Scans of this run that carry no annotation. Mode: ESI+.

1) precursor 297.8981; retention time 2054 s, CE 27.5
strong (>30%): 97.0076 166.0114 175.9385 251.0743
medium (5-30%): 50.9564 75.8866 248.8516 257.1193

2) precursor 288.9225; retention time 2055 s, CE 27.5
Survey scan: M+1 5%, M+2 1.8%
strong (>30%): 90.9773
medium (5-30%): 220.9350

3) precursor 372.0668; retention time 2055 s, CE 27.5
strong (>30%): 87.0449 97.0060 97.0087 98.9847 152.8149 174.9926 316.9291 327.0783

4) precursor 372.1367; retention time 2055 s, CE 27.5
strong (>30%): 66.0495 97.0081
medium (5-30%): 66.0514 66.8901 98.9847 136.8264 174.9926 288.2909 327.0789

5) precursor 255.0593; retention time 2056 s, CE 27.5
strong (>30%): 57.0707 81.0706 95.0861 97.0080 98.9847 109.1017 195.1384 237.1858 255.0591
medium (5-30%): 73.0430 85.0076 85.0654 126.1240 136.0394 170.0036 237.0462

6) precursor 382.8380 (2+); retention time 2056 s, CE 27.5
strong (>30%): 65.8501 164.9208
medium (5-30%): 90.9773 97.0073 105.9585 111.9740 135.4731 170.1701 179.1761 219.3705 236.0475 251.0567 284.8706 311.1468 347.6763 365.1469 554.8168 718.9996

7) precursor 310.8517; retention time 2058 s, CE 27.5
strong (>30%): 164.9209
medium (5-30%): 97.0077 134.0884 178.8130 190.9137 304.0199 308.9106

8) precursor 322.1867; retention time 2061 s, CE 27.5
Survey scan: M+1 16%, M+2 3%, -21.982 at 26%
strong (>30%): 66.0715 97.0076
medium (5-30%): 77.9522 98.8766 138.0723 160.1124 173.0968 176.0898 186.2022 187.0969 189.9812 276.1618

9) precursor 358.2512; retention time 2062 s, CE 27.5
strong (>30%): 91.0549 149.0235 164.9206
medium (5-30%): 90.9772 97.0057 118.1154 124.9955 141.8708 336.2798

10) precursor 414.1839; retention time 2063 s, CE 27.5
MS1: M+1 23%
strong (>30%): 80.9485 90.9773 97.0068 327.0793
medium (5-30%): 82.0317 83.0926 86.9313 115.1093 120.9048 135.0377 220.9354 224.7676

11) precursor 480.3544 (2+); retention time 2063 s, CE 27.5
strong (>30%): 72.7263 74.2315 84.9994 90.9772 91.0791 97.0076 102.1197 129.4806 130.0560 146.5533 148.0860 177.0222 182.2685 342.9622 467.8121 469.1007 774.1548 804.3213

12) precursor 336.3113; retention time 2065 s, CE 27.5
strong (>30%): 80.9486 90.9774 97.0072 164.9210
medium (5-30%): 59.0502 108.0984 151.9312 295.3681

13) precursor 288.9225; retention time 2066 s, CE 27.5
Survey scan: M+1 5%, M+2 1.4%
strong (>30%): 90.9773
medium (5-30%): 220.9348

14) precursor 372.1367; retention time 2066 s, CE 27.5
strong (>30%): 97.0073 98.9849 174.9925 327.0795
medium (5-30%): 64.0975 70.0155 257.8323

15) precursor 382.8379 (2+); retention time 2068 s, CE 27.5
strong (>30%): 66.4080 164.9209 284.8703
medium (5-30%): 57.8089 66.4062 76.4867 88.4236 96.3690 97.0079 228.8351 439.0605 441.8864 649.4557 710.8062
weak (<5%): 59.4816 61.5161 85.8957 88.5430

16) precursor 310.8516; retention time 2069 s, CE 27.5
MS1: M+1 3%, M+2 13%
strong (>30%): 164.9209
medium (5-30%): 97.0079
weak (<5%): 55.9920 78.0622 86.9983 88.0887 104.9622 137.8542 139.9797 258.1108

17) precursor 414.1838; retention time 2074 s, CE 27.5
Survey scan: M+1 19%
strong (>30%): 90.9772 97.0079 141.1784 181.2257 208.2327 211.9361 232.2854 244.9016 275.7769 298.1129 313.7086 327.0802 349.2091 357.7690 358.8080
medium (5-30%): 73.0572 172.0347 184.2056

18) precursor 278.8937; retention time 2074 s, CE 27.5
strong (>30%): 80.9486 149.0236
medium (5-30%): 57.0708 90.9771 97.0079 101.0602 164.9209 167.0342 191.0705 209.0813
weak (<5%): 87.0446

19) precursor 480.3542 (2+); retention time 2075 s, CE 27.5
strong (>30%): 90.9773 91.2199 97.0070 107.6044 182.6531 195.3648 200.2479 223.0717 226.8912 259.8071 281.4463 282.9056 323.6886 381.4875 530.7427 576.2326 659.4968 746.7751

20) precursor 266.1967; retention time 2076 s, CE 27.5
strong (>30%): 59.0501 81.9213 87.0447 97.0061 97.0652 101.0602 101.0967 117.0912 134.1085 159.1171 161.0601 179.1630 209.8768 220.1335

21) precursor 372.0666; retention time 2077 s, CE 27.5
strong (>30%): 66.0510
medium (5-30%): 52.9420 57.9756 61.9349 72.0689 97.0061 97.0092 98.9847 174.9919 317.7381 327.0792

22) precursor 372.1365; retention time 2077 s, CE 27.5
strong (>30%): 66.0419 98.9847
medium (5-30%): 66.0438 73.0293 78.1043 97.0084 140.9639 147.0425 148.8184 174.9925 211.1223 252.2967 255.7743 283.1027 305.2420 321.0787 327.0785 334.9762

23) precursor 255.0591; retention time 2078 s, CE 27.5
strong (>30%): 64.0226 71.9000 81.0705 83.0862 97.0075 98.9847 109.1017 113.8986 121.1015 123.0810 149.1584 195.1381 201.1645 234.8989 237.1851 255.0589
medium (5-30%): 122.0962

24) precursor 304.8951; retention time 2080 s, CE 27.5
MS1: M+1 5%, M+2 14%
strong (>30%): 90.9773
medium (5-30%): 52.0665 72.9808 97.0056 97.0082 164.9207

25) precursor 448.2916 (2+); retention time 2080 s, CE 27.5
strong (>30%): 66.2185 66.2205 97.0064 164.9208 294.8787 306.8525
medium (5-30%): 64.6568 65.3082 77.6784 90.9772 97.0092 99.8116 128.0081 198.1043 241.8388 344.2311 754.1140 894.5026

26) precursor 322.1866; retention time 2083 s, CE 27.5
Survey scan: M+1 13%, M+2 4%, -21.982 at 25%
strong (>30%): 66.0716 97.0067
medium (5-30%): 73.0093 89.0603 123.0845 158.1973 180.8946 187.0972

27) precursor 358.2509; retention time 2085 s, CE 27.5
strong (>30%): 91.0549 97.0079 149.0237 164.9209 215.0838
medium (5-30%): 63.9719 64.0970 69.9457 85.0020 112.8706 181.8259 217.2189 222.8792 244.1649 246.9281 275.1412 292.1901 318.8477

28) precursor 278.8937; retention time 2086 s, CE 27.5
strong (>30%): 80.9486 149.0236
medium (5-30%): 57.0708 87.0447 90.9773 164.9208 191.0704 209.0811
weak (<5%): 97.0064 101.0602 167.0344

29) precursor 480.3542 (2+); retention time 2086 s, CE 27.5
strong (>30%): 90.9771 97.0070 105.2894 125.3636 138.6064 220.9350 282.9057 297.4217 352.8384 354.6959 403.0269 431.3541 437.1123 568.9885 702.5325 757.9238 910.0547
medium (5-30%): 130.4889

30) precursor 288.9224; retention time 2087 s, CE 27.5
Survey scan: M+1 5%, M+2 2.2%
strong (>30%): 90.9773
medium (5-30%): 220.9349

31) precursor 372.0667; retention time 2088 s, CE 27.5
strong (>30%): 65.9983 66.0003 97.0077 98.9847
medium (5-30%): 71.9254 73.9446 85.9602 90.9772 142.9386 174.9924 191.0518 238.9501 251.0007

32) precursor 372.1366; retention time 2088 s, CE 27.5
strong (>30%): 68.9244 77.9816 97.0074 98.9847 107.0209 159.0418 164.9206 174.9923 293.7773 327.0786
medium (5-30%): 87.0867 127.8566 150.9908 156.0573 169.1936 247.0831

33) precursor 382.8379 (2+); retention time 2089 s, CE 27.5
strong (>30%): 65.7226 164.9209
medium (5-30%): 65.7206 90.9774 92.7579 97.0064 115.0714 124.3282 138.2915 142.9388 158.1517 168.8649 284.8707 420.3779 437.3419 538.4281 599.5356 673.2194

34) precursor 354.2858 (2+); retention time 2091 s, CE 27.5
strong (>30%): 66.0871 97.0075 103.0759
medium (5-30%): 59.0500 66.0852 80.9486 87.0447 99.1908 107.0479 178.3591 196.4371 220.9052 260.9923 274.9192 274.9560 301.4014 311.1946 404.1339

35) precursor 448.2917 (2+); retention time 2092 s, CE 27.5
strong (>30%): 66.0296 66.0316 97.0063 164.9209 306.8517
medium (5-30%): 90.9774 106.4946 185.0810 220.5428 285.1076 287.4967 294.8791 326.5153 363.1208 606.9904 672.8431 701.3777 811.4722

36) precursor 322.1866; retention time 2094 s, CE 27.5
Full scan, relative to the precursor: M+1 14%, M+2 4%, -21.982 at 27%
strong (>30%): 92.9936 97.0076 105.9090 157.0499 180.8946 187.0967 247.2706 303.8774

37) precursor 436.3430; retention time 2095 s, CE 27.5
strong (>30%): 65.9972 97.0078 164.9209 232.9084 368.8227
medium (5-30%): 60.9173 90.9165 90.9772 300.8955 318.8455 350.6956 360.8924 386.1768

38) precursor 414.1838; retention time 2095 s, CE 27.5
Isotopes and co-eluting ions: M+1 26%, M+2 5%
strong (>30%): 79.9422 80.9485 90.9772 97.0080 116.0356 152.8906 164.9206 327.0788 351.7513

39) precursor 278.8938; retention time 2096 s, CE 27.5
strong (>30%): 80.9486 149.0237
medium (5-30%): 57.0708 90.9773 97.0063 164.9209 167.0344 191.0707 209.0814
weak (<5%): 87.0447 101.0602 219.0580

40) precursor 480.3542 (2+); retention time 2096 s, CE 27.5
strong (>30%): 80.9485 83.4408 90.9772 97.0079 107.9676 117.9404 218.9215 237.9447 302.5770 328.0567 513.5067 623.1166 653.8762 705.8615 722.5623 885.7991 928.0272
medium (5-30%): 183.8704

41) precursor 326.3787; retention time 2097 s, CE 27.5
strong (>30%): 98.9848 326.3786
medium (5-30%): 59.0499 97.0077 159.0420 164.9210 174.9925
weak (<5%): 111.9292 117.0913 134.0373 148.0690 279.1821

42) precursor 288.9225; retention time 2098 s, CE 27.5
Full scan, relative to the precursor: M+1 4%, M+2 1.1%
strong (>30%): 90.9773
medium (5-30%): 220.9349

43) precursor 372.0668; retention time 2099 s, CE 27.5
strong (>30%): 65.9986 66.0005 98.9848
medium (5-30%): 92.8878 97.0057 97.0087 99.1270 151.9044 154.0460 174.9926 203.1800 324.1190

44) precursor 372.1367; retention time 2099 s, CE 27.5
strong (>30%): 62.0137 90.9769 97.0056 97.0085 98.9847 150.8157 164.9207 174.9925 327.0785
medium (5-30%): 63.0569 93.8719 98.0461 157.1211

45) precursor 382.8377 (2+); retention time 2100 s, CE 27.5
strong (>30%): 65.9625 164.9208 284.8708
medium (5-30%): 61.9487 65.7067 65.9645 90.9773 97.0075 103.3782 120.4177 215.6535 245.3007 276.4488 297.5785 357.4652 364.3398 366.1117 395.7710

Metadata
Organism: Homo sapiens
Acquired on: Thermo Q Exactive Orbitrap
Study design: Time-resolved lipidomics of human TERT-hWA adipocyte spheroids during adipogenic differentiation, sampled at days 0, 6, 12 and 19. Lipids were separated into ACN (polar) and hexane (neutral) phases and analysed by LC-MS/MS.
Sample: time: day 19; treatment: adipogenic differentiation cocktail; extract: hexane phase; material: Adipocyte spheroids; strain: TERT-hWA; method: hexane phase; reversed phase C18; positive mode
Data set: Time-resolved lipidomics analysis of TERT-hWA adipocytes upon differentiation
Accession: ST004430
